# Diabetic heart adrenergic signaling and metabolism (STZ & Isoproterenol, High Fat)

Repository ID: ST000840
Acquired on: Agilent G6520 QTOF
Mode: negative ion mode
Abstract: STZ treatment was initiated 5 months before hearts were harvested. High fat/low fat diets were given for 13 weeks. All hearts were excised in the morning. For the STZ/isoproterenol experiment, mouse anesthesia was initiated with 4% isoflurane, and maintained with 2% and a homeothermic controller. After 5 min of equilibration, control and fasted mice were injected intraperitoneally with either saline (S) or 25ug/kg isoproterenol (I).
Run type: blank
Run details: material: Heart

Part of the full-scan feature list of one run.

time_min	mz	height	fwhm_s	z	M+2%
7.96	756.836	2.1e3	9	-	-
7.96	681.899	1.8e3	6	-	-
7.96	816.793	1.8e3	11	-	-
7.96	732.826	1.6e3	20	-	-
7.96	920.747	1.5e3	12	-	-
7.96	852.766	1.4e3	4	-	-
7.98	892.793	1.6e3	11	-	-
7.98	680.493	1.5e3	21	-	-
7.98	928.768	1.5e3	21	-	-
8.00	744.862	2.8e3	29	-	-
8.00	566.952	2.7e3	117	-	-
8.00	862.797	2.0e3	6	-	-
8.00	768.809	2.0e3	10	-	-
8.00	792.783	1.8e3	7	-	-
8.00	814.790	1.7e3	6	-	-
8.00	981.579	1.4e3	9	-	-
8.01	470.926	4.4e3	128	-	-
8.01	176.007	3.2e3	10	-	-
8.01	634.883	2.8e3	12	-	-
8.01	658.870	2.6e3	23	-	-
8.01	658.550	2.5e3	86	-	-
8.01	706.819	2.4e3	27	-	-
8.01	568.871	2.4e3	32	-	-
8.01	728.830	2.4e3	20	-	-
8.01	878.832	1.8e3	20	-	-
8.01	473.052	1.5e3	18	-	-
8.03	703.486	4.4e3	122	-	-
8.03	592.898	3.5e3	24	-	-
8.03	868.845	2.4e3	9	-	-
8.03	387.932	2.1e3	98	-	-
8.03	788.815	2.0e3	12	-	-
8.03	804.802	1.8e3	8	-	-
8.03	968.745	1.6e3	9	-	-
8.03	670.566	1.4e3	14	-	-
8.05	798.833	2.3e3	19	-	-
8.05	674.854	2.2e3	7	-	-
8.05	822.825	2.2e3	5	-	-
8.05	776.788	1.7e3	4	-	-
8.05	471.007	1.6e3	57	-	-
8.05	918.761	1.6e3	11	-	-
8.05	264.917	1.4e3	8	-	-
8.06	608.964	3.7e3	97	-	-
8.06	412.887	1.7e3	52	-	-
8.06	797.812	1.5e3	9	-	-
8.06	850.790	1.4e3	7	-	-
8.06	652.836	1.4e3	16	-	-
8.06	306.996	1.4e3	10	-	-
8.06	736.807	1.4e3	6	-	-
8.08	410.889	4.0e3	99	-	-
8.08	450.880	2.2e3	14	-	-
8.08	812.798	1.7e3	5	-	-
8.08	697.892	1.7e3	11	-	-
8.08	743.519	1.5e3	42	-	-
8.08	639.909	1.4e3	9	-	-
8.10	740.858	2.3e3	9	-	-
8.10	682.827	2.1e3	14	-	-
8.10	600.835	1.7e3	29	-	-
8.10	623.872	1.3e3	8	-	-
8.11	249.034	3.9e3	79	-	-
8.11	610.866	2.4e3	15	-	-
8.11	716.861	2.3e3	8	-	-
8.11	309.058	1.7e3	23	-	-
8.11	792.777	1.6e3	6	-	-
8.13	428.917	2.5e3	146	-	-
8.13	616.872	2.4e3	15	-	-
8.13	740.835	2.2e3	20	-	-
8.13	469.933	1.8e3	37	-	-
8.13	369.227	1.7e3	72	-	-
8.13	880.779	1.7e3	12	-	-
8.13	640.839	1.5e3	15	-	-
8.13	1112.950	1.5e3	29	-	-
8.13	584.835	1.4e3	7	-	-
8.13	600.992	1.4e3	7	-	-
8.13	800.775	1.3e3	19	-	-
8.15	167.035	5.1e3	105	-	-
8.15	690.866	2.9e3	14	-	-
8.15	184.088	2.4e3	63	-	-
8.15	674.869	2.3e3	9	-	-
8.15	904.780	1.9e3	13	-	-
8.15	668.853	1.9e3	9	-	-
8.15	624.840	1.8e3	20	-	-
8.15	224.994	1.6e3	43	-	-
8.15	752.797	1.6e3	10	-	-
8.15	841.935	1.5e3	64	-	-
8.15	857.417	1.3e3	15	-	-
8.16	860.841	2.2e3	8	-	-
8.16	289.042	1.7e3	25	-	-
8.16	775.806	1.6e3	6	-	-
8.16	495.031	1.6e3	20	-	-
8.18	331.037	2.4e3	34	-	-
8.18	413.019	2.3e3	21	-	-
8.18	798.823	2.1e3	11	-	-
8.18	624.828	1.9e3	11	-	-
8.18	666.916	1.4e3	17	-	-
8.20	822.802	2.0e3	6	-	-
8.20	686.829	2.0e3	13	-	-
8.20	657.974	1.8e3	6	-	-
8.20	670.811	1.8e3	9	-	-
8.20	810.806	1.8e3	11	-	-
8.20	732.821	1.5e3	10	-	-
8.20	694.818	1.5e3	43	-	-
8.20	285.088	1.4e3	17	-	-
8.21	902.832	2.1e3	8	-	-
8.21	666.827	1.8e3	8	-	-
8.21	777.532	1.7e3	51	-	-
8.23	794.511	5.8e3	59	1	-
8.23	127.044	3.7e3	102	-	-
8.23	776.769	2.0e3	17	-	-
8.23	470.998	1.9e3	16	-	-
8.23	804.814	1.6e3	11	-	-
8.23	1159.960	1.3e3	22	-	-
8.25	552.923	3.9e3	77	-	-
8.25	874.512	2.3e3	54	-	-
8.25	896.576	1.9e3	8	-	-
8.25	886.756	1.4e3	12	-	-
8.26	778.875	3.2e3	16	-	-
8.26	634.883	2.7e3	6	-	-
8.26	551.990	2.4e3	8	-	-
8.26	778.956	2.3e3	9	-	-
8.26	716.847	2.3e3	11	-	-
8.26	646.834	2.2e3	16	-	-
8.26	552.838	2.0e3	7	-	-
8.26	1062.560	1.9e3	24	-	-
8.26	854.790	1.5e3	8	-	-
8.26	758.774	1.3e3	16	-	-
8.28	443.114	4.9e3	147	-	-
8.28	898.558	4.0e3	56	-	-
8.28	657.546	2.6e3	68	-	-
8.28	902.815	1.9e3	10	-	-
8.28	391.055	1.8e3	36	-	-
8.28	306.997	1.8e3	10	-	-
8.28	637.190	1.5e3	19	-	-
8.28	425.983	1.4e3	8	-	-
8.28	544.829	1.4e3	17	-	-
8.30	768.520	5.5e3	108	1	-
8.30	672.901	3.7e3	23	-	-
8.30	844.849	2.8e3	9	-	-
8.30	658.864	2.4e3	14	-	-
8.30	469.930	2.0e3	9	-	-
8.30	920.729	1.5e3	7	-	-
8.31	820.867	3.3e3	16	-	-
8.31	568.868	2.6e3	19	-	-
8.31	772.833	1.9e3	12	-	-
8.31	494.965	1.7e3	14	-	-
8.31	918.769	1.5e3	9	-	-
8.33	421.210	2.4e3	139	-	-
8.33	810.793	1.7e3	18	-	-
8.33	739.842	1.4e3	10	-	-
8.33	59.080	1.4e3	32	-	-
8.35	762.885	3.4e3	11	-	-
8.35	720.886	3.0e3	18	-	-
8.35	742.516	2.9e3	66	-	-
8.35	899.563	2.4e3	89	-	-
8.35	575.973	2.4e3	27	-	-
8.35	816.781	1.9e3	14	-	-
8.35	746.791	1.4e3	5	-	-
8.36	125.997	3.4e3	116	-	-
8.36	528.882	3.3e3	39	-	-
8.36	125.002	2.6e3	113	-	-
8.36	730.840	2.1e3	29	-	-
8.36	683.565	1.9e3	17	-	-
8.36	427.996	1.8e3	19	-	-
8.38	656.881	5.1e3	27	-	-
8.38	819.542	2.6e3	69	-	-
8.38	634.923	2.6e3	4	-	-
8.38	568.861	2.5e3	9	-	-
8.38	692.847	2.4e3	9	-	-
8.38	516.847	2.0e3	22	-	-
8.38	740.828	1.9e3	11	-	-
8.38	628.819	1.6e3	7	-	-
8.38	224.013	1.4e3	16	-	-
8.39	798.793	2.1e3	22	-	-
8.39	706.809	2.0e3	16	-	-
8.39	698.838	2.0e3	9	-	-
8.39	764.794	1.7e3	12	-	-
8.39	710.781	1.5e3	6	-	-
8.41	638.907	3.5e3	18	-	-
8.41	74.020	2.1e3	76	-	-
8.41	926.811	1.6e3	5	-	-
8.41	752.784	1.6e3	18	-	-
8.41	527.971	1.6e3	12	-	-
8.41	258.921	1.5e3	10	-	-
8.41	928.736	1.4e3	13	-	-
8.41	1168.520	1.3e3	12	-	-
8.43	181.957	3.8e3	82	-	-
8.43	658.853	2.5e3	12	-	-
8.43	215.029	2.4e3	5	-	-
8.43	551.929	1.7e3	11	-	-
8.43	247.979	1.7e3	15	-	-
8.43	469.934	1.6e3	34	-	-
8.43	576.959	1.5e3	11	-	-
8.43	918.736	1.4e3	13	-	-
8.43	183.955	1.4e3	17	-	-
8.43	666.920	1.4e3	6	-	-
8.43	892.721	1.3e3	9	-	-
8.44	622.882	3.1e3	7	-	-
8.44	796.816	2.5e3	8	-	-
8.44	754.855	2.3e3	14	-	-
8.44	346.916	2.0e3	91	-	-
8.44	686.815	1.7e3	7	-	-
8.44	646.815	1.6e3	13	-	-
8.44	494.961	1.4e3	6	-	-
8.46	896.566	2.8e3	31	-	-
8.46	552.012	2.2e3	36	-	-
8.46	884.839	1.8e3	14	-	-
8.46	445.972	1.5e3	55	-	-
8.46	564.839	1.4e3	12	-	-
8.48	460.915	2.9e3	118	-	-
8.48	540.882	2.1e3	6	-	-
8.48	584.835	2.1e3	11	-	-
8.48	874.526	1.9e3	14	-	-
8.48	752.765	1.6e3	15	-	-
8.48	750.793	1.5e3	10	-	-
8.49	714.835	3.1e3	11	-	-
8.49	486.952	2.5e3	132	-	-
8.49	215.033	2.2e3	10	-	-
8.49	728.799	1.8e3	8	-	-
8.49	533.957	1.5e3	26	-	-
8.51	566.875	3.5e3	89	-	-
8.51	648.867	3.0e3	98	-	-
8.51	820.850	2.5e3	11	-	-
8.51	552.842	2.5e3	6	-	-
8.51	692.824	2.4e3	9	-	-
8.51	635.188	2.2e3	117	-	-
8.51	768.779	1.7e3	8	-	-
8.51	722.799	1.5e3	7	-	-
8.53	526.885	5.0e3	114	-	-
8.53	404.954	3.3e3	133	-	-
8.53	624.829	2.2e3	10	-	-
8.53	802.838	2.0e3	14	-	-
8.53	820.539	1.7e3	8	-	-
8.53	444.116	1.6e3	60	-	-
8.54	306.925	4.8e3	145	-	-
8.54	690.851	2.9e3	35	-	-
8.54	814.742	1.8e3	7	-	-
8.54	836.801	1.7e3	10	-	-
8.54	748.781	1.7e3	11	-	-
8.54	775.782	1.5e3	7	-	-
8.54	652.806	1.4e3	12	-	-
8.54	724.771	1.4e3	11	-	-
8.56	484.877	4.2e3	115	-	-
8.56	694.791	1.7e3	9	-	-
8.56	628.811	1.5e3	9	-	-
8.56	742.743	1.4e3	9	-	-
8.58	486.873	3.1e3	76	-	-
8.58	715.006	1.9e3	15	-	-
8.58	180.918	1.9e3	165	-	-
8.58	897.580	1.8e3	15	-	-
8.59	388.925	5.6e3	140	-	-
8.59	230.054	3.9e3	36	-	-
8.59	224.924	3.3e3	141	-	-
8.59	634.920	2.7e3	38	-	-
8.59	774.786	2.6e3	11	-	-
8.59	980.556	2.5e3	23	-	-
8.59	610.959	2.1e3	63	-	-
8.59	686.799	1.6e3	8	-	-
8.59	897.593	1.5e3	11	-	-
8.59	388.844	1.3e3	11	-	-
8.61	650.830	2.2e3	13	-	-
8.61	542.913	1.7e3	34	-	-
8.61	264.915	1.5e3	42	-	-
8.61	600.810	1.5e3	7	-	-
8.61	599.211	1.4e3	15	-	-
8.61	991.908	1.4e3	8	-	-
8.63	322.954	4.2e3	124	-	-
8.63	282.961	3.2e3	127	-	-
8.63	528.961	2.9e3	96	-	-
8.63	634.828	2.8e3	12	-	-
8.63	576.878	2.5e3	11	-	-
8.63	462.914	2.2e3	56	-	-
8.63	363.970	1.7e3	87	-	-
8.63	983.964	1.7e3	65	-	-
8.63	792.751	1.6e3	9	-	-
8.63	820.539	1.6e3	10	-	-
8.64	446.962	4.0e3	117	-	-
8.64	898.566	2.7e3	30	-	-
8.64	270.936	2.6e3	4	-	-
8.64	380.915	2.5e3	51	-	-
8.64	542.833	2.2e3	21	-	-
8.64	740.806	2.1e3	13	-	-
8.64	495.171	1.9e3	17	-	-
8.64	724.754	1.5e3	7	-	-
8.66	614.945	5.1e3	10	-	-
8.66	608.875	3.5e3	73	-	-
8.66	236.010	2.5e3	31	-	-
8.66	762.927	2.4e3	8	-	-
8.66	716.834	2.4e3	9	-	-
8.66	750.750	1.9e3	13	-	-
8.66	494.879	1.8e3	16	-	-
8.68	364.962	4.7e3	129	-	-
8.68	468.845	2.7e3	83	-	-
8.68	568.861	2.7e3	5	-	-
8.68	696.894	2.6e3	6	-	-
8.68	584.825	2.1e3	9	-	-
8.68	778.829	2.1e3	7	-	-
8.68	706.800	2.0e3	14	-	-
8.68	117.969	1.9e3	98	-	-
8.68	626.808	1.9e3	17	-	-
8.68	790.738	1.7e3	19	-	-
8.68	786.809	1.6e3	13	-	-
8.68	412.885	1.6e3	19	-	-
8.68	838.759	1.5e3	7	-	-
8.68	728.778	1.5e3	4	-	-
8.68	683.573	1.4e3	10	-	-
8.68	666.914	1.3e3	8	-	-
8.69	450.878	2.1e3	26	-	-
8.69	526.801	2.0e3	37	-	-
8.69	574.798	1.9e3	6	-	-
8.69	708.788	1.7e3	11	-	-
8.69	331.037	1.6e3	28	-	-
8.69	710.709	1.5e3	10	-	-
8.71	556.921	2.9e3	8	-	-
8.71	626.515	2.2e3	24	-	-
8.71	832.733	1.3e3	11	-	-
8.73	550.845	3.5e3	8	-	-
8.73	502.922	3.1e3	103	-	-
8.73	690.840	2.6e3	11	-	-
8.73	584.921	2.4e3	44	-	-
8.73	650.842	2.4e3	5	-	-
8.73	624.810	2.1e3	13	-	-
8.73	542.911	1.6e3	8	-	-
8.73	616.849	1.5e3	7	-	-
8.73	388.844	1.5e3	14	-	-
8.73	768.755	1.4e3	6	-	-
8.74	573.465	2.6e3	51	-	-
8.74	574.461	2.4e3	59	-	-
8.74	428.913	2.2e3	24	-	-
8.74	462.830	1.8e3	25	-	-
8.74	924.579	1.5e3	8	-	-
8.74	814.746	1.5e3	8	-	-
8.74	812.731	1.4e3	12	-	-
8.74	752.731	1.3e3	8	-	-
8.76	552.926	3.7e3	37	-	-
8.76	422.920	3.0e3	104	-	-
8.76	270.939	2.2e3	7	-	-
8.76	238.956	2.1e3	137	-	-
8.76	844.849	1.5e3	20	-	-
8.78	176.002	3.7e3	81	-	-
8.78	309.067	2.5e3	38	-	-
8.78	417.022	2.2e3	7	-	-
8.78	258.918	1.7e3	25	-	-
8.78	202.035	1.6e3	9	-	-
8.79	762.842	1.9e3	6	-	-
8.79	1062.533	1.4e3	8	-	-
8.81	198.964	4.6e3	146	-	-
8.81	680.929	2.4e3	11	-	-
8.81	392.971	2.0e3	11	-	-
8.83	510.917	2.8e3	26	-	-
8.83	666.802	2.0e3	10	-	-
8.83	405.068	2.0e3	31	-	-
8.83	898.594	1.9e3	10	-	-
8.83	846.594	1.8e3	21	-	-
8.83	562.794	1.6e3	14	-	-
8.83	480.880	1.6e3	13	-	-
8.83	540.871	1.5e3	7	-	-
8.83	560.882	1.5e3	25	-	-
8.83	686.781	1.4e3	10	-	-
8.83	1070.501	1.3e3	8	-	-
8.84	528.880	4.0e3	61	-	-
8.84	156.020	4.0e3	69	-	-
8.84	614.932	3.7e3	9	-	-
8.84	608.861	3.2e3	15	-	-
8.84	450.874	2.1e3	8	-	-
8.84	774.786	1.8e3	7	-	-
8.84	706.774	1.6e3	6	-	-
8.84	478.798	1.4e3	4	-	-
8.84	742.727	1.4e3	6	-	-
8.86	446.881	3.6e3	111	-	-
8.86	674.827	1.9e3	9	-	-
8.86	200.962	1.7e3	77	-	-
8.86	177.997	1.6e3	25	-	-
8.86	740.772	1.5e3	8	-	-
8.86	277.060	1.4e3	6	-	-
8.86	666.919	1.3e3	7	-	-
8.88	420.923	4.0e3	96	-	-
8.88	131.976	3.5e3	65	-	-
8.88	417.018	3.0e3	48	-	-
8.88	256.921	2.8e3	96	-	-
8.88	552.841	2.7e3	8	-	-
8.88	750.737	1.7e3	12	-	-
8.89	668.785	2.0e3	4	-	-
8.89	404.872	2.0e3	115	-	-
8.89	658.770	1.9e3	10	-	-
8.89	642.781	1.7e3	8	-	-
8.91	380.910	2.6e3	10	-	-
8.91	474.911	2.5e3	17	-	-
8.91	552.831	2.2e3	20	-	-
8.91	253.019	2.0e3	16	-	-
8.91	600.788	1.8e3	8	-	-
8.91	924.562	1.7e3	9	1	-
8.91	610.954	1.5e3	20	-	-
8.93	216.058	5.5e3	30	-	-
8.93	568.854	2.5e3	10	-	-
8.94	320.874	2.8e3	99	-	-
8.94	612.770	1.8e3	10	-	-
8.94	742.707	1.4e3	8	-	-
8.96	532.951	5.0e3	13	-	-
8.96	590.901	3.9e3	15	-	-
8.96	257.063	2.5e3	57	-	-
8.96	504.921	2.4e3	93	-	-
